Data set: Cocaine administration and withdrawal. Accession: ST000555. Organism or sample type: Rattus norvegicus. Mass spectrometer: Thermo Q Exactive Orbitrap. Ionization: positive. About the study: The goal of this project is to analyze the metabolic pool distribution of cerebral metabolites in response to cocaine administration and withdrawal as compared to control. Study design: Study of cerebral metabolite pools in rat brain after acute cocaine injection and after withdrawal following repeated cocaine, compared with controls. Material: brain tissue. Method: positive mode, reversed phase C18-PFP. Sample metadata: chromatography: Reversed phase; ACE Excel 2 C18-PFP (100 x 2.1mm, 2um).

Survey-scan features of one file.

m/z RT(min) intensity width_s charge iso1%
564.6 2.61 3.6e4 4 - -
423.3 2.61 2.6e4 3 - -
474.7 2.61 1.1e5 2 - -
318.2 2.61 5.1e4 2 - -
854.2 2.61 4.7e4 3 1 39
455.3 2.61 3.3e4 3 - -
144.3 2.61 3.1e4 7 - -
217.2 2.62 1.2e5 2 - -
785.7 2.62 9.9e4 3 1 22
195.1 2.62 7.5e4 4 - -
784.9 2.62 5.8e4 3 - -
319.4 2.62 5.4e4 2 - -
908.7 2.62 5.1e4 3 - -
570.7 2.62 4.9e4 2 - -
291.3 2.62 4.5e4 2 - -
701.6 2.62 4.0e4 2 - -
485.5 2.62 3.2e4 2 - -
213.1 2.62 3.1e4 5 - -
194.2 2.63 5.5e4 4 - -
305.2 2.63 4.4e4 3 - -
911.0 2.63 4.3e4 2 - -
399.7 2.63 4.2e4 4 - -
242.3 2.63 3.9e4 2 - -
158.3 2.63 3.8e4 3 - -
631.7 2.63 3.0e4 3 - -
735.4 2.63 2.8e4 4 - -
989.3 2.63 2.7e4 4 - -
476.1 2.64 3.6e4 2 - -
569.8 2.64 3.6e4 5 - -
610.6 2.65 7.1e4 2 - -
551.1 2.65 6.6e4 4 - -
340.3 2.65 4.0e4 2 - -
514.9 2.65 3.8e4 3 - -
595.4 2.65 3.6e4 3 - -
916.1 2.65 3.4e4 2 - -
623.4 2.65 3.4e4 3 - -
427.4 2.65 2.8e4 4 - -
899.9 2.65 2.7e4 3 - -
441.3 2.65 4.9e4 2 - -
734.4 2.65 4.6e4 4 - -
438.2 2.65 4.2e4 5 - -
312.3 2.65 3.8e4 2 - -
828.9 2.65 3.8e4 2 - -
730.6 2.65 3.5e4 4 - -
677.3 2.65 2.9e4 5 - -
714.4 2.65 2.7e4 5 - -
776.1 2.65 2.7e4 6 - -
558.2 2.65 2.7e4 4 - -
715.4 2.65 2.6e4 4 - -
311.3 2.66 5.4e4 2 - -
327.2 2.66 3.8e4 2 - -
580.7 2.66 3.4e4 4 - -
734.8 2.66 2.7e4 6 - -
628.5 2.66 2.6e4 8 - -
930.1 2.67 3.3e4 2 - -
595.9 2.67 1.2e5 2 - -
725.0 2.67 5.2e4 3 1 72
476.7 2.67 5.1e4 2 - -
580.0 2.67 4.6e4 5 - -
319.9 2.68 3.9e4 1 - -
224.2 2.68 3.5e4 4 - -
526.7 2.68 2.9e4 2 - -
627.8 2.69 1.0e5 2 - -
705.7 2.69 9.9e4 3 1 19
794.3 2.69 6.8e4 2 - -
502.4 2.69 6.3e4 4 - -
547.7 2.69 5.2e4 4 1 40
692.3 2.69 4.4e4 2 1 51
95.4 2.69 4.3e4 4 - -
836.3 2.69 3.9e4 4 - -
835.2 2.69 3.5e4 3 - -
279.2 2.69 3.2e4 7 - -
529.7 2.69 8.5e4 3 1 23
729.7 2.69 4.1e4 3 - -
512.1 2.69 2.6e4 6 - -
267.2 2.70 6.8e4 3 - -
671.3 2.70 5.8e4 3 1 50
503.5 2.70 5.5e4 3 - -
550.7 2.70 5.3e4 2 - -
403.1 2.70 5.2e4 2 - -
474.2 2.70 3.1e4 4 - -
248.1 2.70 3.1e4 2 - -
360.4 2.70 2.9e4 8 - -
668.8 2.70 2.6e4 4 - -
651.7 2.71 1.2e5 3 1 25
391.2 2.71 8.3e4 3 - -
273.1 2.71 3.7e4 2 - -
517.0 2.71 3.4e4 3 - -
381.3 2.71 2.6e4 3 - -
541.8 2.71 2.6e4 4 - -
392.3 2.71 5.7e4 3 - -
212.2 2.71 5.3e4 7 - -
565.5 2.71 5.0e4 3 - -
975.8 2.71 4.7e4 5 - -
209.1 2.71 4.7e4 5 - -
690.1 2.71 4.5e4 2 - -
674.5 2.71 4.5e4 4 - -
262.2 2.71 4.0e4 2 - -
177.1 2.71 3.7e4 5 - -
657.6 2.71 3.6e4 3 - -
423.5 2.71 3.3e4 6 - -
611.4 2.71 3.0e4 8 - -
543.7 2.71 2.6e4 3 1 56
588.6 2.72 1.2e5 3 - -
932.1 2.72 6.8e4 4 - -
529.0 2.72 6.3e4 3 - -
449.9 2.72 4.7e4 2 - -
451.9 2.72 2.8e4 3 - -
771.0 2.73 1.2e5 3 1 33
539.7 2.73 5.4e4 3 - -
673.5 2.73 5.3e4 2 - -
415.4 2.73 2.8e4 3 - -
344.1 2.73 1.1e5 3 1 35
700.2 2.73 7.6e4 4 - -
466.7 2.73 6.6e4 1 - -
860.8 2.73 6.4e4 1 - -
948.4 2.73 6.1e4 2 - -
820.2 2.73 4.9e4 2 - -
370.1 2.73 4.8e4 3 - -
773.6 2.73 4.5e4 3 - -
745.0 2.73 4.3e4 3 - -
571.3 2.73 4.2e4 3 - -
651.9 2.73 3.9e4 2 - -
903.0 2.73 3.5e4 2 - -
965.1 2.73 3.1e4 3 - -
419.7 2.73 3.0e4 2 - -
815.6 2.73 2.9e4 5 - -
686.1 2.73 2.9e4 2 - -
317.4 2.73 2.7e4 5 - -
976.6 2.73 2.7e4 7 - -
506.1 2.73 2.7e4 6 - -
368.1 2.74 8.0e4 3 - -
348.0 2.74 7.7e4 3 - -
383.9 2.74 7.5e4 2 - -
231.3 2.74 5.9e4 3 - -
703.9 2.74 4.8e4 3 - -
898.6 2.74 4.8e4 5 - -
851.8 2.74 4.6e4 6 - -
346.2 2.74 4.3e4 2 - -
386.2 2.74 4.1e4 3 - -
935.6 2.74 4.0e4 2 - -
288.3 2.74 4.0e4 3 - -
622.3 2.74 3.0e4 2 - -
431.4 2.74 2.9e4 3 - -
330.0 2.74 2.9e4 6 - -
367.6 2.74 1.2e5 2 - -
156.2 2.74 9.0e4 2 - -
823.6 2.74 6.5e4 2 - -
722.5 2.74 6.4e4 2 1 74
855.7 2.74 5.3e4 2 - -
766.4 2.74 5.1e4 6 - -
260.0 2.74 5.1e4 3 - -
724.3 2.74 4.7e4 3 - -
822.2 2.74 4.6e4 3 - -
330.9 2.74 4.4e4 3 - -
881.9 2.74 4.3e4 4 - -
594.3 2.74 4.2e4 8 - -
384.3 2.74 3.9e4 3 - -
854.6 2.74 3.8e4 2 - -
641.9 2.74 3.5e4 2 - -
613.5 2.74 3.4e4 2 - -
584.6 2.74 3.3e4 4 - -
773.9 2.74 2.8e4 5 - -
624.8 2.74 2.7e4 7 - -
606.4 2.74 2.7e4 4 - -
759.1 2.74 2.7e4 5 - -
341.9 2.74 2.6e4 2 - -
96.0 2.75 1.2e5 7 - -
350.9 2.75 9.5e4 2 - -
243.2 2.75 7.4e4 4 - -
919.2 2.75 6.1e4 3 - -
497.7 2.75 4.5e4 2 - -
421.7 2.75 4.4e4 2 - -
849.7 2.75 4.1e4 3 - -
735.9 2.75 4.0e4 3 - -
837.3 2.75 3.3e4 5 - -
385.2 2.75 3.2e4 2 - -
721.3 2.75 3.2e4 4 - -
701.2 2.75 3.1e4 4 - -
352.9 2.75 3.0e4 2 - -
787.5 2.75 2.7e4 2 - -
312.8 2.75 2.6e4 5 - -
721.8 2.76 5.3e4 7 - -
753.6 2.76 4.6e4 2 - -
680.6 2.76 3.8e4 2 - -
744.5 2.76 3.7e4 2 - -
737.2 2.76 3.7e4 7 - -
556.0 2.76 3.2e4 3 - -
824.9 2.76 3.2e4 3 - -
577.7 2.76 2.9e4 5 - -
617.3 2.76 2.8e4 4 - -
244.2 2.76 2.8e4 3 - -
895.3 2.76 2.8e4 3 - -
961.6 2.76 2.7e4 5 - -
614.9 2.76 2.6e4 4 - -
438.0 2.76 9.4e4 2 1 29
573.3 2.76 8.1e4 2 - -
954.5 2.76 7.4e4 2 - -
947.6 2.76 4.6e4 3 - -
747.1 2.76 3.9e4 3 - -
907.0 2.76 3.8e4 2 - -
887.6 2.76 3.0e4 6 - -
662.9 2.76 2.8e4 4 - -
349.1 2.76 2.7e4 3 - -
981.4 2.77 4.5e4 2 - -
907.8 2.77 3.9e4 2 - -
538.1 2.77 3.7e4 2 - -
533.1 2.77 3.6e4 3 - -
815.1 2.77 3.4e4 3 1 49
696.9 2.77 3.3e4 5 - -
892.3 2.77 2.9e4 2 - -
882.5 2.77 2.7e4 3 - -
373.1 2.78 5.5e4 4 - -
672.7 2.78 5.3e4 2 - -
716.9 2.78 5.0e4 3 1 50
555.1 2.78 3.5e4 2 - -
349.4 2.78 3.2e4 7 - -
595.1 2.78 2.9e4 5 - -
560.6 2.78 2.8e4 2 - -
824.3 2.79 1.0e5 2 1 22
655.0 2.79 7.6e4 2 - -
990.8 2.79 7.4e4 3 - -
526.1 2.79 6.3e4 4 - -
661.9 2.79 5.7e4 4 - -
677.9 2.79 4.4e4 3 - -
733.0 2.79 3.3e4 4 - -
506.7 2.79 3.1e4 2 - -
542.5 2.79 3.0e4 2 - -
757.4 2.79 2.7e4 2 - -
765.7 2.79 6.3e4 2 1 49
574.8 2.79 6.0e4 4 - -
497.0 2.79 5.4e4 2 - -
95.5 2.79 5.3e4 6 - -
741.5 2.79 4.9e4 2 - -
527.4 2.79 4.5e4 4 - -
784.0 2.79 3.6e4 3 - -
989.5 2.79 3.4e4 6 - -
562.2 2.79 3.2e4 5 - -
335.2 2.79 3.0e4 3 - -
341.4 2.79 2.8e4 2 - -
520.3 2.79 2.7e4 4 - -
334.2 2.80 7.5e4 2 - -
536.9 2.80 5.6e4 3 - -
511.6 2.80 5.2e4 3 - -
531.4 2.80 4.7e4 5 - -
561.3 2.80 4.2e4 3 - -
740.7 2.80 4.2e4 3 - -
332.2 2.80 4.1e4 6 - -
963.4 2.80 3.8e4 3 - -
493.4 2.80 3.4e4 4 - -
499.4 2.80 3.3e4 5 - -
516.7 2.80 2.8e4 6 - -
237.3 2.80 2.8e4 2 - -
552.8 2.80 2.6e4 6 - -
238.2 2.80 9.2e4 2 - -
240.1 2.80 4.5e4 2 - -
964.0 2.80 4.3e4 3 1 80
165.1 2.80 3.8e4 13 - -
790.7 2.80 3.8e4 4 - -
632.6 2.80 3.7e4 3 - -
835.7 2.80 3.3e4 8 - -
684.7 2.80 2.9e4 4 - -
239.2 2.80 2.7e4 4 - -
714.1 2.81 6.2e4 3 - -
473.2 2.81 6.1e4 3 - -
592.2 2.81 5.9e4 5 - -
179.2 2.81 4.4e4 4 - -
664.3 2.81 3.7e4 2 - -
620.4 2.81 3.3e4 4 - -
519.2 2.81 2.9e4 4 - -
796.7 2.81 2.7e4 2 - -
178.1 2.82 1.1e5 2 - -
714.5 2.82 9.5e4 5 - -
739.6 2.82 7.3e4 4 1 61
161.1 2.82 6.7e4 3 - -
819.1 2.82 6.7e4 2 - -
321.3 2.82 6.1e4 2 - -
435.3 2.82 4.9e4 3 - -
619.7 2.82 4.8e4 3 - -
459.1 2.82 4.5e4 2 1 40
407.3 2.82 4.0e4 4 - -
728.8 2.82 4.0e4 2 - -
494.0 2.82 3.9e4 2 - -
733.5 2.82 3.6e4 4 - -
750.9 2.82 3.5e4 7 - -
668.6 2.82 3.3e4 4 - -
765.0 2.82 3.3e4 4 - -
663.5 2.82 3.2e4 9 - -
650.2 2.82 2.7e4 4 - -
704.6 2.82 2.6e4 3 - -
429.2 2.83 6.3e4 4 - -
684.0 2.83 4.9e4 2 - -
371.1 2.83 4.5e4 3 - -
751.4 2.83 3.8e4 5 - -
784.8 2.83 3.3e4 2 - -
451.2 2.83 3.2e4 3 - -
796.1 2.83 3.1e4 4 - -
649.6 2.83 3.0e4 7 - -
393.5 2.83 3.0e4 3 - -
972.1 2.83 2.6e4 2 - -
301.4 2.83 8.1e4 4 - -
982.8 2.83 7.2e4 4 - -
393.9 2.83 7.2e4 4 - -
522.0 2.83 6.5e4 4 1 40
750.6 2.83 5.0e4 2 1 56
302.2 2.83 4.9e4 4 - -
693.4 2.83 4.7e4 4 - -
980.4 2.83 4.6e4 4 - -
402.3 2.83 3.5e4 2 - -
528.5 2.83 3.2e4 3 - -
870.0 2.83 3.0e4 8 - -
503.1 2.83 2.6e4 3 - -
149.1 2.84 9.7e4 8 - -
655.0 2.84 7.3e4 2 - -
430.3 2.84 6.7e4 2 1 42
257.2 2.84 5.8e4 2 - -
983.4 2.84 5.5e4 2 - -
522.3 2.84 5.5e4 3 1 47
485.8 2.84 5.2e4 4 - -
817.4 2.84 4.7e4 2 - -
743.0 2.84 3.9e4 2 - -
726.9 2.84 3.9e4 4 - -
698.2 2.84 3.9e4 3 - -
604.7 2.84 3.8e4 2 - -
868.9 2.84 3.3e4 7 - -
505.5 2.84 3.2e4 6 - -
712.5 2.84 2.8e4 6 - -
560.2 2.84 2.8e4 2 - -
545.7 2.84 2.6e4 3 - -
454.4 2.85 7.2e4 3 - -
550.2 2.85 7.0e4 4 - -
674.1 2.85 5.9e4 3 - -
987.5 2.85 2.6e4 3 - -
792.0 2.85 5.0e4 2 - -
440.6 2.85 4.9e4 4 - -
526.7 2.85 4.9e4 6 - -
669.4 2.85 4.8e4 2 - -
701.4 2.85 4.2e4 3 - -
495.1 2.85 4.0e4 4 - -
665.0 2.85 3.6e4 3 - -
512.5 2.85 3.4e4 5 - -
950.6 2.85 3.4e4 6 - -
846.0 2.85 3.1e4 2 - -
694.3 2.85 2.7e4 4 - -
734.7 2.85 2.6e4 10 - -
969.7 2.86 1.3e5 3 - -
532.6 2.86 1.2e5 4 - -
408.1 2.86 4.7e4 3 - -
237.2 2.86 4.3e4 2 - -
618.8 2.86 4.1e4 2 - -
651.9 2.86 3.7e4 5 - -
485.1 2.86 3.3e4 3 - -
569.4 2.86 3.2e4 4 - -
769.9 2.86 8.3e4 2 1 54
709.7 2.86 7.9e4 3 - -
271.1 2.86 7.1e4 2 - -
267.1 2.86 6.0e4 2 - -
333.2 2.86 3.7e4 3 - -
478.7 2.86 3.4e4 4 - -
436.8 2.86 3.4e4 2 - -
661.0 2.86 3.3e4 2 - -
984.0 2.86 3.3e4 5 - -
929.3 2.86 3.2e4 4 - -
828.7 2.86 3.1e4 2 - -
880.8 2.86 2.6e4 3 - -
399.2 2.87 1.1e5 2 1 26
898.4 2.87 5.9e4 4 - -
702.7 2.87 5.7e4 4 - -
702.0 2.87 5.4e4 4 - -
476.0 2.87 5.4e4 3 - -
426.3 2.87 4.7e4 2 1 31
508.4 2.87 4.4e4 2 - -
276.2 2.87 4.1e4 2 - -
806.0 2.87 4.0e4 2 - -
291.0 2.87 3.3e4 1 - -
682.3 2.87 3.3e4 7 - -
396.3 2.87 3.3e4 2 - -
477.0 2.87 3.2e4 2 - -
484.5 2.87 2.8e4 4 - -
774.8 2.88 7.2e4 2 - -
538.2 2.88 6.0e4 5 - -
807.1 2.88 4.2e4 5 - -
461.2 2.88 4.0e4 3 - -
846.3 2.88 3.5e4 3 - -
717.5 2.88 3.4e4 5 - -
868.3 2.88 2.8e4 10 - -
907.8 2.88 2.7e4 5 - -
692.7 2.88 2.6e4 7 - -
605.7 2.89 7.1e4 3 - -
634.9 2.89 6.7e4 5 - -
760.7 2.89 5.0e4 5 - -
890.4 2.89 3.8e4 2 - -
622.0 2.89 3.2e4 3 - -
305.3 2.89 3.1e4 3 - -
802.6 2.89 2.7e4 5 - -
571.2 2.89 6.6e4 3 - -
314.2 2.89 4.7e4 2 - -
397.1 2.89 4.4e4 3 - -
472.3 2.89 4.4e4 4 - -
683.3 2.89 4.4e4 2 - -
